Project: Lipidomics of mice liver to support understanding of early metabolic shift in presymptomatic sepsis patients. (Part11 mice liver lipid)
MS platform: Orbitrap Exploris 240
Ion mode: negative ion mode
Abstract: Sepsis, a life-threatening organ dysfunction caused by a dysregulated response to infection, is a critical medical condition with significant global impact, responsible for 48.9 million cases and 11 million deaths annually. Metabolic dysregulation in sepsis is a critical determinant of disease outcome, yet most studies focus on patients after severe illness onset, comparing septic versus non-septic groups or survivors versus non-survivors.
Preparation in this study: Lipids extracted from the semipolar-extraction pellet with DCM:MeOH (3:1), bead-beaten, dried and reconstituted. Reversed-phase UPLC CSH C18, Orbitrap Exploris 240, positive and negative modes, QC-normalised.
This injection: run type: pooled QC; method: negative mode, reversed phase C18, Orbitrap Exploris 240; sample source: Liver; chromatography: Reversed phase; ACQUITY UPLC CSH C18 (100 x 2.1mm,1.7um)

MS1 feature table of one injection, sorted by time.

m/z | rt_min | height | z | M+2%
223.028 | 4.11 | 1.4e6 | - | -
431.032 | 4.11 | 1.1e6 | 1 | 23
297.047 | 4.11 | 7.7e5 | - | -
721.148 | 4.11 | 4.2e5 | 1 | 48
593.122 | 4.11 | 3.7e5 | 1 | -
461.116 | 4.11 | 3.5e5 | 1 | 27
764.550 | 4.11 | 1.6e5 | 1 | -
867.128 | 4.11 | 1.5e5 | 1 | 60
669.119 | 4.12 | 2.9e5 | 1 | 48
224.027 | 4.12 | 1.6e5 | - | -
745.117 | 4.13 | 6.5e5 | 1 | 55
815.080 | 4.13 | 4.6e5 | - | -
816.080 | 4.13 | 3.9e5 | 1 | -
781.094 | 4.13 | 2.2e5 | 1 | 78
655.068 | 4.13 | 2.0e5 | 1 | 48
772.132 | 4.13 | 1.7e5 | - | -
836.003 | 4.13 | 1.6e5 | 1 | -
748.052 | 4.14 | 1.4e6 | 1 | 100
758.080 | 4.14 | 9.5e5 | 1 | 73
711.161 | 4.14 | 7.1e5 | 1 | 54
519.103 | 4.14 | 6.7e5 | 1 | 23
645.130 | 4.14 | 2.9e5 | 1 | 81
789.139 | 4.14 | 2.8e5 | 1 | 38
768.108 | 4.14 | 2.6e5 | 1 | 43
667.194 | 4.14 | 2.5e5 | 1 | 46
753.208 | 4.14 | 2.4e5 | 1 | 43
706.110 | 4.14 | 2.2e5 | - | -
1271.338 | 4.14 | 1.9e5 | 1 | -
755.168 | 4.14 | 1.7e5 | 1 | 46
707.110 | 4.14 | 1.6e5 | 1 | 25
783.161 | 4.14 | 1.6e5 | 1 | -
724.146 | 4.14 | 1.5e5 | - | -
740.021 | 4.16 | 4.7e5 | 1 | 51
738.023 | 4.16 | 4.3e5 | 1 | -
859.109 | 4.16 | 2.4e5 | 1 | 47
804.105 | 4.17 | 9.3e5 | 1 | 44
726.123 | 4.17 | 8.9e5 | 1 | 31
744.047 | 4.17 | 2.9e5 | 1 | 91
734.018 | 4.17 | 1.9e5 | 1 | -
803.103 | 4.18 | 1.1e6 | - | -
731.066 | 4.18 | 3.0e5 | 1 | 50
736.016 | 4.19 | 2.2e5 | 1 | -
785.143 | 4.20 | 1.4e5 | 1 | 55
604.461 | 4.23 | 1.4e5 | 1 | -
719.149 | 4.24 | 2.9e5 | 1 | 71
821.065 | 4.24 | 2.0e5 | 1 | -
818.068 | 4.25 | 4.8e5 | - | -
803.142 | 4.25 | 2.7e5 | 1 | -
793.502 | 4.28 | 2.1e5 | 1 | -
681.114 | 4.29 | 1.4e5 | 1 | 43
815.081 | 4.30 | 7.7e5 | 1 | 55
834.006 | 4.30 | 2.0e5 | 1 | 86
785.089 | 4.31 | 3.1e5 | 1 | 43
579.070 | 4.33 | 1.8e5 | - | -
771.127 | 4.33 | 1.4e5 | - | -
675.096 | 4.34 | 6.3e5 | - | -
574.451 | 4.34 | 4.4e5 | 1 | -
957.093 | 4.34 | 1.9e5 | - | -
867.518 | 4.34 | 1.6e5 | 1 | -
790.145 | 4.35 | 1.1e6 | - | -
924.038 | 4.35 | 6.6e5 | 1 | 84
731.065 | 4.35 | 5.6e5 | 1 | 48
965.080 | 4.35 | 2.3e5 | - | -
869.010 | 4.35 | 2.3e5 | - | -
461.116 | 4.36 | 5.5e5 | 1 | 25
849.111 | 4.36 | 5.2e5 | 1 | 74
798.127 | 4.36 | 3.5e5 | - | -
507.121 | 4.36 | 2.6e5 | 1 | 41
788.145 | 4.36 | 1.6e5 | - | -
811.177 | 4.36 | 1.6e5 | - | -
914.009 | 4.37 | 1.5e6 | 1 | -
877.114 | 4.37 | 8.9e5 | 1 | 86
779.115 | 4.37 | 6.6e5 | 1 | 76
857.129 | 4.37 | 2.2e5 | - | -
963.991 | 4.37 | 1.8e5 | 1 | 102
938.089 | 4.37 | 1.8e5 | 1 | 108
930.056 | 4.37 | 1.7e5 | - | -
889.021 | 4.37 | 1.4e5 | - | -
791.143 | 4.38 | 8.8e5 | 1 | 23
903.980 | 4.38 | 5.9e5 | 1 | -
871.008 | 4.38 | 3.6e5 | 1 | 46
919.165 | 4.38 | 3.6e5 | 1 | 44
955.097 | 4.38 | 2.9e5 | 1 | -
815.142 | 4.38 | 1.9e5 | 1 | -
870.011 | 4.38 | 1.8e5 | - | -
1489.282 | 4.38 | 1.7e5 | - | -
937.014 | 4.38 | 1.6e5 | 1 | -
892.083 | 4.38 | 1.5e5 | 1 | -
314.079 | 4.38 | 1.4e5 | - | -
905.979 | 4.39 | 7.2e5 | 1 | 62
797.126 | 4.39 | 7.0e5 | - | -
203.087 | 4.39 | 5.9e5 | - | -
717.104 | 4.39 | 4.7e5 | 1 | 42
203.074 | 4.39 | 2.8e5 | - | -
654.087 | 4.39 | 2.6e5 | - | -
787.147 | 4.39 | 2.3e5 | - | -
676.097 | 4.39 | 2.2e5 | - | -
744.052 | 4.39 | 2.0e5 | - | -
655.088 | 4.39 | 2.0e5 | - | -
858.129 | 4.39 | 1.9e5 | - | -
811.127 | 4.39 | 1.7e5 | 1 | -
928.044 | 4.39 | 1.5e5 | - | -
674.098 | 4.41 | 1.4e6 | - | -
850.037 | 4.41 | 5.1e5 | 1 | 100
719.149 | 4.41 | 3.7e5 | 1 | 79
860.065 | 4.41 | 3.3e5 | 1 | 43
653.088 | 4.41 | 3.2e5 | - | -
824.145 | 4.41 | 2.5e5 | 1 | 49
1337.266 | 4.41 | 2.3e5 | 1 | 103
886.015 | 4.41 | 1.7e5 | 1 | 105
321.904 | 4.41 | 1.6e5 | - | -
447.064 | 4.41 | 1.5e5 | - | -
769.502 | 4.42 | 7.3e5 | 1 | -
875.143 | 4.42 | 5.8e5 | 1 | -
310.931 | 4.42 | 2.8e5 | - | -
201.071 | 4.42 | 2.7e5 | - | -
371.066 | 4.42 | 2.5e5 | 1 | -
828.094 | 4.42 | 2.0e5 | - | -
373.045 | 4.42 | 1.9e5 | - | -
791.072 | 4.42 | 1.9e5 | - | -
299.026 | 4.42 | 1.9e5 | - | -
1097.201 | 4.43 | 1.5e6 | 1 | -
1025.161 | 4.43 | 7.4e5 | 1 | 87
1116.212 | 4.43 | 5.2e5 | 1 | 54
683.135 | 4.43 | 5.1e5 | - | -
297.047 | 4.43 | 4.2e5 | 1 | -
685.133 | 4.43 | 2.8e5 | 1 | -
567.087 | 4.43 | 2.5e5 | - | -
720.993 | 4.43 | 2.0e5 | 1 | -
565.090 | 4.43 | 1.9e5 | - | -
739.012 | 4.43 | 1.9e5 | - | -
445.084 | 4.43 | 1.8e5 | - | -
711.131 | 4.43 | 1.6e5 | - | -
769.149 | 4.44 | 8.1e5 | 1 | 46
722.050 | 4.44 | 7.2e5 | 1 | 48
521.082 | 4.44 | 4.3e5 | 1 | 23
1115.211 | 4.44 | 4.2e5 | - | -
813.974 | 4.44 | 4.1e5 | 1 | 88
684.136 | 4.44 | 3.6e5 | - | -
718.995 | 4.44 | 2.3e5 | - | -
771.109 | 4.44 | 2.3e5 | 1 | -
739.051 | 4.44 | 2.0e5 | - | -
729.025 | 4.44 | 1.9e5 | - | -
761.997 | 4.44 | 1.9e5 | 1 | -
778.049 | 4.44 | 1.5e5 | 1 | -
953.122 | 4.45 | 1.1e6 | 1 | 79
755.961 | 4.45 | 7.9e5 | 1 | 56
805.076 | 4.45 | 7.4e5 | 1 | 57
784.050 | 4.45 | 6.8e5 | 1 | 42
753.964 | 4.45 | 6.2e5 | 1 | -
824.003 | 4.45 | 4.5e5 | 1 | 70
788.074 | 4.45 | 4.1e5 | - | -
789.074 | 4.45 | 3.3e5 | - | -
790.073 | 4.45 | 3.2e5 | - | -
798.102 | 4.45 | 2.5e5 | - | -
780.044 | 4.45 | 2.4e5 | - | -
786.999 | 4.45 | 1.7e5 | - | -
654.302 | 4.46 | 3.3e5 | 1 | -
695.130 | 4.47 | 8.1e5 | 1 | 41
564.344 | 4.48 | 6.2e5 | 1 | 10
618.477 | 4.48 | 4.7e5 | 1 | -
346.177 | 4.48 | 1.6e5 | - | -
803.143 | 4.48 | 1.4e5 | - | -
574.451 | 4.49 | 2.5e5 | 1 | -
210.950 | 4.53 | 6.7e5 | - | -
789.144 | 4.56 | 6.0e5 | 1 | 59
519.103 | 4.56 | 4.0e5 | 1 | 29
784.050 | 4.58 | 5.6e5 | 1 | 45
859.087 | 4.58 | 4.5e5 | - | -
221.025 | 4.58 | 4.3e5 | 1 | -
219.845 | 4.58 | 3.9e5 | - | -
744.047 | 4.58 | 3.0e5 | 1 | 66
341.049 | 4.58 | 3.0e5 | - | -
249.978 | 4.58 | 2.9e5 | - | -
221.842 | 4.58 | 2.3e5 | - | -
205.840 | 4.58 | 2.2e5 | - | -
207.837 | 4.58 | 2.1e5 | - | -
235.926 | 4.58 | 2.1e5 | - | -
754.076 | 4.58 | 1.9e5 | - | -
239.949 | 4.58 | 1.8e5 | - | -
736.016 | 4.58 | 1.5e5 | - | -
725.122 | 4.60 | 6.6e5 | 1 | 42
795.147 | 4.60 | 2.6e5 | - | -
796.148 | 4.60 | 2.2e5 | - | -
669.120 | 4.61 | 5.8e5 | 1 | 43
797.146 | 4.61 | 2.3e5 | 1 | -
848.058 | 4.63 | 6.4e5 | 1 | 93
580.070 | 4.63 | 3.0e5 | - | -
822.166 | 4.63 | 1.6e5 | 1 | 53
858.087 | 4.64 | 4.8e5 | - | -
860.083 | 4.64 | 2.9e5 | - | -
618.477 | 4.64 | 1.7e5 | - | -
881.518 | 4.67 | 2.0e5 | - | -
695.130 | 4.68 | 4.8e5 | 1 | 42
895.082 | 4.70 | 7.1e5 | - | -
743.138 | 4.70 | 4.9e5 | - | -
789.144 | 4.71 | 7.4e5 | - | -
579.070 | 4.71 | 5.7e5 | - | -
378.918 | 4.71 | 2.8e5 | - | -
885.054 | 4.72 | 1.5e6 | - | -
902.115 | 4.72 | 1.2e6 | 1 | -
838.175 | 4.72 | 8.8e5 | - | -
886.121 | 4.72 | 8.1e5 | - | -
886.052 | 4.74 | 1.5e6 | - | -
581.140 | 4.74 | 1.2e6 | - | -
203.074 | 4.74 | 1.0e6 | - | -
888.049 | 4.74 | 5.8e5 | - | -
847.206 | 4.74 | 5.4e5 | - | -
783.188 | 4.75 | 8.5e5 | - | -
847.161 | 4.75 | 8.1e5 | - | -
243.053 | 4.75 | 7.8e5 | - | -
288.936 | 4.75 | 6.3e5 | - | -
200.802 | 4.75 | 6.0e5 | - | -
845.164 | 4.75 | 6.0e5 | - | -
201.052 | 4.75 | 5.9e5 | - | -
941.146 | 4.75 | 5.9e5 | - | -
227.497 | 4.75 | 5.1e5 | - | -
502.859 | 4.75 | 4.7e5 | - | -
925.142 | 4.76 | 1.2e6 | 1 | -
839.174 | 4.76 | 1.1e6 | 1 | -
857.116 | 4.76 | 1.1e6 | 1 | 42
923.141 | 4.76 | 1.0e6 | 1 | -
784.188 | 4.76 | 7.2e5 | - | -
888.120 | 4.76 | 5.7e5 | - | -
227.492 | 4.76 | 5.4e5 | - | -
201.071 | 4.77 | 1.3e6 | - | -
837.175 | 4.77 | 1.2e6 | - | -
440.889 | 4.77 | 6.2e5 | - | -
507.121 | 4.78 | 8.5e5 | - | -
887.051 | 4.78 | 7.0e5 | - | -
893.085 | 4.79 | 9.9e5 | - | -
904.113 | 4.79 | 6.2e5 | - | -
915.192 | 4.80 | 2.6e5 | - | -
654.302 | 4.80 | 2.4e5 | - | -
917.167 | 4.81 | 4.6e5 | - | -
857.518 | 4.81 | 2.9e5 | - | -
889.173 | 4.81 | 2.4e5 | - | -
943.069 | 4.81 | 2.3e5 | - | -
824.183 | 4.82 | 2.1e5 | - | -
892.084 | 4.83 | 1.5e6 | - | -
894.155 | 4.83 | 4.0e5 | 1 | 45
940.161 | 4.83 | 1.6e5 | - | -
894.082 | 4.84 | 1.4e6 | 1 | 33
819.517 | 4.84 | 9.7e5 | 1 | -
918.168 | 4.84 | 2.5e5 | - | -
939.161 | 4.84 | 1.4e5 | - | -
695.129 | 4.85 | 5.5e5 | 1 | 36
920.029 | 4.85 | 3.9e5 | 1 | 61
871.008 | 4.90 | 3.6e5 | 1 | 67
869.010 | 4.90 | 3.0e5 | 1 | -
930.060 | 4.90 | 2.1e5 | 1 | -
857.131 | 4.91 | 1.4e6 | 1 | 49
699.094 | 4.91 | 1.1e6 | 1 | 49
806.134 | 4.91 | 1.0e6 | 1 | 58
905.980 | 4.91 | 7.3e5 | 1 | 68
653.087 | 4.91 | 5.6e5 | 1 | 65
581.049 | 4.91 | 5.5e5 | 1 | 43
717.105 | 4.91 | 4.5e5 | - | -
718.105 | 4.91 | 4.0e5 | 1 | -
936.066 | 4.91 | 3.8e5 | - | -
938.090 | 4.91 | 3.7e5 | 1 | 77
311.169 | 4.91 | 3.3e5 | - | -
203.074 | 4.91 | 3.1e5 | - | -
934.066 | 4.91 | 3.0e5 | - | -
872.066 | 4.91 | 2.9e5 | 1 | 60
815.140 | 4.91 | 2.2e5 | - | -
226.966 | 4.91 | 1.6e5 | - | -
924.038 | 4.92 | 1.2e6 | 1 | 93
903.979 | 4.92 | 5.7e5 | 1 | -
955.094 | 4.92 | 4.7e5 | 1 | 61
919.164 | 4.92 | 4.4e5 | 1 | 61
787.147 | 4.92 | 3.8e5 | 1 | -
935.067 | 4.92 | 3.6e5 | - | -
949.119 | 4.92 | 2.3e5 | 1 | -
948.118 | 4.92 | 2.1e5 | - | -
843.034 | 4.92 | 1.8e5 | - | -
880.041 | 4.92 | 1.7e5 | - | -
802.137 | 4.92 | 1.6e5 | - | -
743.486 | 4.92 | 1.4e5 | - | -
808.036 | 4.92 | 1.4e5 | - | -
800.142 | 4.93 | 4.3e5 | - | -
965.990 | 4.93 | 2.2e5 | - | -
974.019 | 4.93 | 2.1e5 | 1 | -
248.900 | 4.93 | 1.9e5 | - | -
785.112 | 4.93 | 1.8e5 | - | -
973.098 | 4.93 | 1.5e5 | - | -
316.887 | 4.93 | 1.5e5 | - | -
339.200 | 4.94 | 1.6e5 | - | -
889.100 | 4.96 | 2.2e5 | - | -
890.099 | 4.96 | 1.9e5 | 1 | -
979.127 | 4.96 | 1.4e5 | - | -
798.528 | 4.97 | 2.6e5 | 1 | -
794.172 | 4.99 | 2.9e5 | - | -
793.170 | 5.00 | 2.9e5 | - | -
920.032 | 5.00 | 1.7e5 | 1 | -
739.156 | 5.00 | 1.6e5 | 1 | 46
878.161 | 5.01 | 1.8e5 | - | -
829.134 | 5.02 | 4.5e5 | 1 | 58
669.121 | 5.03 | 1.4e5 | - | -
784.492 | 5.04 | 2.6e5 | 1 | 18
848.058 | 5.04 | 1.8e5 | 1 | 80
848.544 | 5.07 | 5.1e5 | 1 | 19
919.076 | 5.08 | 2.8e5 | 1 | 69
205.840 | 5.08 | 1.5e5 | - | -
917.097 | 5.08 | 1.5e5 | 1 | -
803.104 | 5.10 | 5.5e5 | 1 | 51
849.111 | 5.10 | 3.1e5 | 1 | 74
859.128 | 5.10 | 3.0e5 | 1 | 66
695.996 | 5.10 | 2.4e5 | 1 | -
207.837 | 5.10 | 1.5e5 | - | -
953.122 | 5.11 | 8.7e5 | 1 | 74
817.157 | 5.11 | 5.3e5 | 1 | 68
728.108 | 5.11 | 4.8e5 | 1 | 59
727.109 | 5.11 | 2.3e5 | - | -
1069.099 | 5.11 | 2.2e5 | 1 | 61
893.155 | 5.11 | 2.0e5 | 1 | 67
655.065 | 5.11 | 1.6e5 | 1 | 50
588.467 | 5.12 | 6.5e5 | 1 | 9
999.129 | 5.12 | 3.1e5 | 1 | 85
221.842 | 5.12 | 2.3e5 | - | -
754.008 | 5.12 | 1.6e5 | 1 | -
294.885 | 5.12 | 1.6e5 | - | -
989.098 | 5.12 | 1.5e5 | 1 | 108
667.135 | 5.13 | 1.6e6 | 1 | 47
704.026 | 5.13 | 1.3e6 | 1 | 101
709.181 | 5.13 | 3.3e5 | 1 | 45
693.997 | 5.13 | 2.0e5 | - | -
756.006 | 5.13 | 1.9e5 | 1 | 40
769.148 | 5.13 | 1.8e5 | 1 | 57
724.083 | 5.14 | 8.3e5 | 1 | 34
563.130 | 5.14 | 5.6e5 | 1 | 38
745.111 | 5.14 | 5.4e5 | 1 | 57
662.083 | 5.14 | 4.1e5 | 1 | 39
299.002 | 5.14 | 3.4e5 | - | -
764.037 | 5.14 | 2.9e5 | 1 | 71
718.047 | 5.14 | 2.8e5 | - | -
623.168 | 5.14 | 2.5e5 | 1 | 43
739.136 | 5.14 | 2.3e5 | 1 | 37
795.518 | 5.14 | 2.0e5 | 1 | -
731.176 | 5.14 | 1.6e5 | 1 | -
672.099 | 5.15 | 6.3e5 | - | -
409.311 | 5.15 | 1.4e5 | - | -
671.099 | 5.16 | 8.9e5 | - | -
881.518 | 5.16 | 5.6e5 | 1 | 18
461.116 | 5.16 | 4.8e5 | 1 | 30
673.098 | 5.16 | 4.6e5 | 1 | 23
579.161 | 5.16 | 3.5e5 | 1 | 30
822.529 | 5.16 | 3.3e5 | 1 | -
310.931 | 5.16 | 3.0e5 | - | -
738.135 | 5.16 | 2.5e5 | - | -
711.142 | 5.16 | 1.6e5 | 1 | 28
228.960 | 5.16 | 1.5e5 | - | -
533.155 | 5.16 | 1.5e5 | 1 | 31
769.502 | 5.17 | 6.5e5 | 1 | -
977.171 | 5.17 | 3.6e5 | 1 | 81
346.018 | 5.17 | 1.9e5 | - | -
802.139 | 5.17 | 1.7e5 | - | -
219.845 | 5.19 | 3.4e5 | - | -
755.114 | 5.23 | 7.3e5 | 1 | 55
840.008 | 5.23 | 3.3e5 | 1 | -
838.012 | 5.23 | 2.7e5 | - | -
829.115 | 5.24 | 6.9e5 | 1 | -
954.499 | 5.24 | 1.8e5 | - | -
595.100 | 5.24 | 1.8e5 | - | -
892.531 | 5.25 | 3.6e5 | - | -
201.071 | 5.26 | 5.9e5 | - | -
836.033 | 5.26 | 5.0e5 | - | -
865.103 | 5.26 | 3.9e5 | - | -
845.025 | 5.26 | 3.0e5 | - | -
227.496 | 5.26 | 2.5e5 | - | -
930.012 | 5.26 | 2.4e5 | - | -
203.087 | 5.27 | 1.2e6 | - | -
802.121 | 5.27 | 1.1e6 | 1 | -
828.153 | 5.27 | 4.5e5 | - | -
891.008 | 5.27 | 4.2e5 | 1 | -
891.060 | 5.27 | 4.2e5 | - | -
653.088 | 5.28 | 9.7e5 | 1 | 53
815.141 | 5.28 | 9.3e5 | 1 | 50
889.061 | 5.28 | 9.3e5 | - | -
903.118 | 5.28 | 5.4e5 | 1 | -
672.100 | 5.28 | 4.7e5 | - | -
893.007 | 5.28 | 4.7e5 | - | -
901.038 | 5.28 | 3.1e5 | - | -
872.083 | 5.28 | 2.9e5 | - | -
902.114 | 5.28 | 2.3e5 | - | -
681.422 | 5.28 | 1.8e5 | - | -
833.035 | 5.29 | 1.4e6 | 1 | 73
811.127 | 5.29 | 1.4e6 | 1 | 45
835.109 | 5.29 | 5.0e5 | 1 | -
843.027 | 5.29 | 4.9e5 | 1 | -
203.074 | 5.29 | 4.3e5 | - | -
876.037 | 5.29 | 2.7e5 | - | -
866.005 | 5.29 | 2.2e5 | - | -
804.121 | 5.30 | 7.8e5 | 1 | -
909.088 | 5.30 | 4.8e5 | 1 | 56
841.030 | 5.30 | 4.3e5 | 1 | -
837.031 | 5.30 | 4.0e5 | - | -
928.012 | 5.30 | 2.7e5 | - | -
632.492 | 5.30 | 2.3e5 | - | -
888.062 | 5.31 | 1.4e6 | - | -
